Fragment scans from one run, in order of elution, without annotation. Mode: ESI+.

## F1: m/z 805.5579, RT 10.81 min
183.9822	100
339.4053	15
366.2487	34
621.5880	16
650.6749	12
746.5889	18
761.5901	25
787.6678	12

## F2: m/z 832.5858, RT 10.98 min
186.0125	40
208.1336	14
210.0844	26
253.2745	15
337.3996	43
339.3826	23
383.4408	24
487.1866	31
504.1919	18
509.3180	14
522.3861	100
535.3737	18
544.2227	17
550.5036	60
551.3815	38
552.2427	37
552.8234	25
553.3989	12
642.3730	18
646.7310	62
649.3931	51
677.5253	25
719.6411	16
734.7288	25
745.3640	23
772.6138	70
773.5712	27
815.6474	30

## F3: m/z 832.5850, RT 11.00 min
185.1031	36
463.0380	9
487.1897	12
504.2384	24
521.0452	14
521.9576	10
522.5004	10
528.5455	3
530.2916	26
550.3627	100
552.3870	85
555.4979	5
601.5455	3
646.8661	12
647.7769	11
649.4745	20
734.6917	8
751.4899	6
772.2684	12
773.4091	7

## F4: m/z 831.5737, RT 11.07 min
207.1120	6
208.0576	10
503.2765	19
504.1335	3
520.2343	15
521.1342	13
549.2734	6
550.1617	4
550.7855	2
551.4294	28
568.2523	5
569.5897	2
575.3165	3
627.4698	4
646.5376	12
648.6139	5
665.5919	4
732.5592	5
733.5353	5
744.4300	26
771.3239	53
772.4540	100
788.6443	6
812.8743	9

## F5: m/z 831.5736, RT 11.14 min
185.2338	3
207.9146	5
208.8245	12
266.3178	5
446.0421	5
502.4283	30
503.3306	18
520.4915	35
521.5809	9
527.4349	9
545.0500	4
550.3928	22
551.4548	14
623.5994	4
625.4683	12
646.3497	7
647.5518	8
648.5605	12
744.4270	37
745.3636	2
770.4476	7
771.2374	76
772.4642	100
788.3156	7
795.6430	8
803.9685	22
813.2709	45

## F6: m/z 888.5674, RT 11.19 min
269.7273	6
285.2727	6
313.3227	14
591.4540	23
628.6683	100
634.2162	14
790.6364	5
807.2363	16
828.5473	21
830.1444	13
842.5851	14
870.7202	27

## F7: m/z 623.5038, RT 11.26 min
144.9910	10
155.0304	10
157.0044	14
158.9729	15
161.0158	9
167.0758	9
168.9856	19
171.0077	19
173.1463	11
181.0278	14
183.0497	16
185.1205	17
187.1138	8
194.9766	9
197.1054	12
199.1247	8
201.0462	13
209.0228	11
211.0404	12
213.2045	9
221.1059	8
223.0860	12
225.0530	10
237.0854	7
239.0779	20
313.2058	100
337.1879	36
367.1904	14

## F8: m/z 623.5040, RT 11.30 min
142.9617	10
145.0033	8
154.9719	14
157.0035	16
159.0093	14
164.9702	9
166.9640	9
168.9330	17
171.0402	19
173.0200	10
181.0060	15
182.9876	21
185.0448	14
187.0331	9
197.0845	16
199.0366	13
201.0739	14
209.0183	9
211.1101	13
213.0661	12
223.0948	8
225.1109	11
237.0614	11
239.0775	14
253.1639	7
313.2300	100
337.1985	42
367.2382	13

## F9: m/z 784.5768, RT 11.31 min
183.9674	100
184.9768	27
185.9960	10
599.3848	9

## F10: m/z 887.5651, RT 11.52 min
269.1307	7
283.0910	3
341.3830	19
343.3512	26
627.3726	100
645.6120	2

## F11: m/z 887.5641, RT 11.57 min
282.9201	2
287.3017	3
341.3435	20
343.2792	24
621.0663	2
626.8981	6
627.4232	100

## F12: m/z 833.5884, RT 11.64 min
184.9793	16
186.1563	23
205.8602	8
207.0312	6
280.9040	5
356.1247	16
502.1918	4
503.2418	4
504.3152	88
505.2329	43
521.3442	7
522.3007	100
523.2784	44
532.5017	4
550.2452	79
551.3394	77
552.4965	19
553.2684	11
568.8613	11
571.3450	23
641.3250	4
649.5844	23
650.4383	19
745.4326	12
753.7111	8
772.4499	15
773.3488	38
774.2854	7

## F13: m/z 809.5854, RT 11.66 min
183.9653	100
184.9555	22
186.0714	11
186.9032	2
624.3932	6

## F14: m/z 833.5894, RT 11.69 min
184.9410	7
186.2015	9
187.0368	7
267.3279	11
337.2284	4
356.1192	7
503.5612	4
504.1207	46
504.6715	23
505.4151	5
521.3645	12
522.3449	100
523.3771	11
550.2919	75
551.2469	36
567.9157	8
568.5659	6
623.5469	15
625.5045	12
628.2745	5
647.6654	7
649.5221	9
677.5981	10
746.7465	4
773.4980	40
774.3868	15
789.1154	5
815.5680	10

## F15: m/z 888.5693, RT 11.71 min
269.1916	5
282.9972	2
341.3590	7
342.3374	5
343.2431	14
344.2391	11
627.4178	15
628.4076	100
652.6236	3
828.6112	4
870.4460	7

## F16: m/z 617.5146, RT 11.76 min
317.2107	3
339.2531	3
345.2613	3
359.3681	3
373.2427	3
387.3740	2
401.3405	2
417.2921	2
435.2458	2
477.3164	2
491.3934	4
501.3047	3
505.3430	8
507.4297	4
519.3652	10
525.4556	20
533.3453	7
543.4061	13
547.4249	3
559.5363	3
561.4791	4
581.4446	3
598.4961	8
599.4677	100

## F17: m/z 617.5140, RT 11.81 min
261.1532	2
317.2629	2
331.2340	2
339.1736	3
345.2102	2
349.3140	2
359.3412	3
373.2787	3
377.2579	2
387.4044	3
433.3311	2
477.3271	2
491.3331	4
505.3744	8
507.4109	4
519.4299	8
524.4763	2
525.4270	20
533.3606	7
543.4317	13
547.3646	3
561.4312	5
581.4973	3
598.5143	8
599.4722	100

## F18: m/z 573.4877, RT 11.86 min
132.9962	12
134.9768	29
137.0193	11
147.0145	16
149.0020	27
160.9951	17
163.0376	27
173.0349	14
175.1447	28
177.1895	13
189.0329	14
219.1063	25
235.0670	12
237.1359	70
245.1660	39
263.1252	60
293.1988	14
301.1772	12
311.2061	48
313.2171	59
317.1769	20
319.2025	100
337.2232	47
339.2406	15
481.3654	22
499.4191	48
517.4867	34
555.6483	14

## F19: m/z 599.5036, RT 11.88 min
144.9633	3
146.9580	3
149.1276	4
156.9655	3
159.0583	3
161.0442	4
162.9697	5
170.9741	3
173.0188	3
175.1723	5
177.0639	4
185.1722	3
189.0421	4
203.1014	6
213.0619	3
245.1185	9
263.1202	16
269.1431	5
301.2087	4
313.1927	100
317.2224	7
319.1910	27
335.1783	3
337.2313	13
339.3236	7
507.4771	5
525.4327	7
543.4242	7

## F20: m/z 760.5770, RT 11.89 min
183.9467	100
184.9706	28
185.9926	11

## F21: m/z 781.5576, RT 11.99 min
183.9438	100
185.1810	17
525.3575	6
600.8273	5
624.6571	6
626.6556	13
722.3716	34
724.1005	6

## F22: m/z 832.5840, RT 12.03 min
445.3222	6
504.1841	17
520.5599	12
522.1816	9
548.3495	12
550.2415	100
761.8179	10
772.5258	40
773.2349	5

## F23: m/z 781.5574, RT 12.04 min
183.9888	100
185.1837	7
626.4286	22
638.7098	6
641.5488	3
722.5209	23

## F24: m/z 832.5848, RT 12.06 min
208.1347	7
448.1044	20
504.5540	100
506.3123	5
520.2610	31
522.2150	85
550.2601	49
623.7287	7
647.5026	6
649.3832	41
772.6412	24
773.4583	18

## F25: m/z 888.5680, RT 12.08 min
269.1466	12
270.2227	4
326.3145	4
341.2308	19
342.3539	7
343.3242	20
344.3538	11
590.4836	2
604.4818	2
627.4193	55
628.4492	100
869.6462	2
870.5034	8

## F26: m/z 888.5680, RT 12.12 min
269.1771	8
270.2982	6
287.3364	2
341.2916	21
342.2221	9
343.2741	19
344.3185	13
627.4272	56
628.4352	100
869.3301	2
869.9799	3
870.6109	7

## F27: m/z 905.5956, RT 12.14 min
282.0173	5
376.2338	3
575.5021	5
577.4781	15
601.5812	2
602.5964	10
603.4075	40
604.5085	59
605.4973	100
607.6866	8
623.6661	7
625.5879	2
631.5120	21
763.6778	3
829.5842	3
867.7641	3
886.8611	4
887.6890	42

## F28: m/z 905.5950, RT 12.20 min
557.4002	3
576.4139	3
577.5986	13
578.7181	7
599.4122	4
602.8152	9
603.6168	61
604.6498	26
605.4900	100
606.3232	3
607.6323	4
611.5944	3
631.5591	28
677.5005	3
777.7809	4
845.4518	7
846.5928	3
850.7689	3
869.7256	6
873.1356	3
887.6603	30

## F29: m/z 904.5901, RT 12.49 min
262.1303	3
263.8734	3
302.2317	4
459.3071	3
564.5903	3
601.6393	18
602.4855	19
603.5283	70
604.5445	100
605.5717	21
606.6818	4
607.6841	4
623.4529	6
631.5129	4
785.4007	4
820.0492	4
820.6876	5
832.1816	6
833.4101	3
843.3153	4
844.5357	6
867.9645	3
886.5686	70
887.8732	11

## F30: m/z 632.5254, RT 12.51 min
154.9691	7
157.8708	7
172.9091	3
179.9684	23
191.2324	15
203.9908	30
217.9091	4
227.2748	19
272.2727	3
273.0374	10
278.3126	39
297.2841	16
335.3520	90
337.2221	10
343.1679	89
344.3474	36
348.2935	34
449.2665	37
491.3196	7
533.3492	20
539.3625	67
560.6364	4
613.2781	64
614.6791	14
615.5897	100

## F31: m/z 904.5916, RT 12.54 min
263.3271	4
279.1392	5
281.1410	3
282.1360	4
576.4992	4
581.7635	5
599.5890	5
601.4948	8
602.4153	4
603.5313	42
604.5870	100
605.5998	15
623.6772	4
625.4988	5
630.5849	4
763.7672	5
820.6288	9
845.7322	7
868.8594	13
873.0397	5
885.8660	7
886.7188	72
887.4491	7
887.9532	3

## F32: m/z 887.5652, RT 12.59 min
269.2628	11
283.0590	8
341.3379	20
343.2103	25
587.7549	2
589.5174	3
627.4019	100
869.5430	9

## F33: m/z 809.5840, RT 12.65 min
184.0077	100
184.9822	27
185.9758	15

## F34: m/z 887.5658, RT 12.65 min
269.2782	9
283.0033	6
283.9526	3
287.3165	2
341.3417	17
343.2675	19
587.3135	2
599.5972	6
601.5491	8
627.4766	100
869.7267	13

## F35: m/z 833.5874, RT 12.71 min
391.8708	3
504.3208	4
522.4233	23
523.4771	30
527.3560	15
550.2387	100
550.7753	34
551.5489	16
628.5688	31

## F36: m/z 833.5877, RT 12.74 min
299.3307	15
304.1496	13
504.4552	14
505.3616	27
522.3518	62
523.6898	38
534.2714	8
549.1918	19
550.1480	45
551.3876	97
551.9091	2
569.3499	100
649.7015	29
651.2662	4
664.0859	4
773.2724	11
774.2856	24

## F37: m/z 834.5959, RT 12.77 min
185.9943	19
208.0807	4
234.2108	11
355.2291	15
450.2644	9
494.3811	8
502.9893	7
504.3410	19
505.3923	47
506.2813	23
522.2994	26
523.4127	12
524.4941	27
550.4671	38
551.4219	100
552.2678	12
562.5987	11
569.2701	5
570.0136	25
599.9767	8
647.5911	5
649.4751	84
651.2585	24
678.4053	28
736.6940	18
747.5346	21
762.5372	4
774.4384	19

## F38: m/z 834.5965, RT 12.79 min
185.9153	80
197.9257	38
212.0531	47
222.1977	15
429.0010	24
487.2581	15
504.2318	25
505.1534	42
506.3766	30
522.0691	20
522.6713	33
523.4257	70
524.2361	60
550.2564	92
550.8940	14
551.6083	100
568.2609	98
569.4443	19
575.5714	34
623.1628	14
639.5998	22
649.3872	39
650.7048	26
651.3403	41
694.4091	26
736.2750	13
747.5018	61
774.5184	21

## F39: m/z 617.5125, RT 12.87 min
261.2388	3
287.1526	3
317.1704	3
335.2840	2
339.2457	3
359.3843	2
377.1538	2
387.2805	2
401.4813	3
417.3272	2
487.3797	2
491.3161	5
501.4238	2
505.4156	6
507.3703	4
519.4215	9
525.4444	19
533.4058	7
543.4182	13
547.4200	3
559.5470	2
561.3851	4
581.4566	4
598.5034	10
599.4854	100

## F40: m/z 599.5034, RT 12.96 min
145.0286	6
147.1092	9
149.0095	8
161.0387	11
163.0013	9
172.9814	5
175.0244	13
177.0130	5
185.1259	5
189.0011	8
203.0546	8
243.1104	6
245.1531	14
249.1678	5
261.3045	6
263.1538	33
269.1446	6
301.1804	7
313.2338	100
317.2427	11
319.2188	56
337.2141	32
338.1928	7
339.2417	13
507.4035	12
525.5431	20
543.4111	14
581.4014	6

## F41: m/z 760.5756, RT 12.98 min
183.9419	100
184.9662	27
185.9888	13

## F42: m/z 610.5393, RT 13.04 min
196.0372	9
213.2214	6
217.1275	8
274.2165	10
283.2280	26
297.2011	27
311.3263	9
313.1544	67
331.2258	13
337.2837	42
355.1461	11
371.0487	11
422.3760	17
462.0385	7
554.2299	6
556.5455	3
575.5742	100
592.3155	9
593.0056	16
593.5256	37

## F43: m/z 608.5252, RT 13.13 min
159.0088	4
286.2970	8
311.3781	26
313.2540	5
337.0900	25
349.2685	5
393.3612	4
425.6752	3
479.4443	6
493.4353	6
495.3192	3
496.3968	12
551.3593	4
552.1707	66
573.4980	50
590.5023	6
591.3312	100

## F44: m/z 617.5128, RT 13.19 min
261.1544	2
287.2043	2
317.2282	2
335.3126	3
337.1147	2
339.2158	3
359.3156	3
373.2553	2
417.2924	2
477.3298	2
491.3470	4
501.4925	2
505.3086	7
507.4237	4
519.3874	9
525.4089	17
533.4053	5
543.4233	11
547.3898	3
561.4597	4
563.5278	2
581.4830	4
598.4745	5
599.4621	100

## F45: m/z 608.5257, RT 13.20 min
235.2187	3
266.1971	6
311.3658	3
337.2318	8
496.4001	19
550.8218	3
552.3036	100
554.2612	3
573.5084	56
590.9076	9
591.5822	36

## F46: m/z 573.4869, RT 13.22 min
135.0038	26
144.9830	13
147.1124	18
149.0013	26
161.1266	19
163.0045	29
173.0216	11
175.1627	20
177.1608	12
187.1581	10
219.0315	19
235.0706	10
237.0997	74
245.1422	32
249.1022	10
263.1528	69
293.2809	10
301.2332	12
311.2179	60
313.2353	35
317.1591	19
319.2043	100
337.1580	48
339.2541	15
481.3677	19
499.4105	39
517.3872	24
555.4147	13

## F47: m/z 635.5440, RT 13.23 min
171.0425	7
209.1410	6
269.1407	25
351.0430	12
385.3303	5
576.2743	9
600.3636	2
617.6286	13
618.4195	100
619.0000	5

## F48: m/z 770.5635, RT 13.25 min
183.9571	100
601.3979	16
629.4614	26

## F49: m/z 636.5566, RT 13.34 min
301.2643	38
320.2681	14
337.3837	32
359.0000	3
381.2687	11
476.2648	39
547.5787	9
551.4594	34
601.7783	9
618.4104	11
618.9649	100
619.5122	60

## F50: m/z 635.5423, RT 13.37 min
265.2192	12
293.3636	4
294.2254	16
336.9503	21
338.2812	20
600.3292	100
617.6165	30
618.2232	76
618.7488	58

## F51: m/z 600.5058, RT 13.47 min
145.0053	12
147.0201	14
149.1128	13
161.0261	17
163.0295	21
171.0049	10
175.0335	20
188.9745	15
245.1463	29
246.2531	16
263.1502	73
264.1721	22
301.1670	12
313.2564	13
314.2278	15
317.1554	17
319.2162	100
320.2416	49
337.1933	35
338.1945	19
507.4055	11
508.4642	27
525.4276	21
526.5107	32
543.4953	18
544.5305	28
581.3849	10
582.4461	14

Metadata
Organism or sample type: Mus musculus
Instrument: LTQ-FT Thermo Scientific
Genotype: wild type
Material: hepatocyte lipid droplets
Treatment: fasted, normal chow diet
Method: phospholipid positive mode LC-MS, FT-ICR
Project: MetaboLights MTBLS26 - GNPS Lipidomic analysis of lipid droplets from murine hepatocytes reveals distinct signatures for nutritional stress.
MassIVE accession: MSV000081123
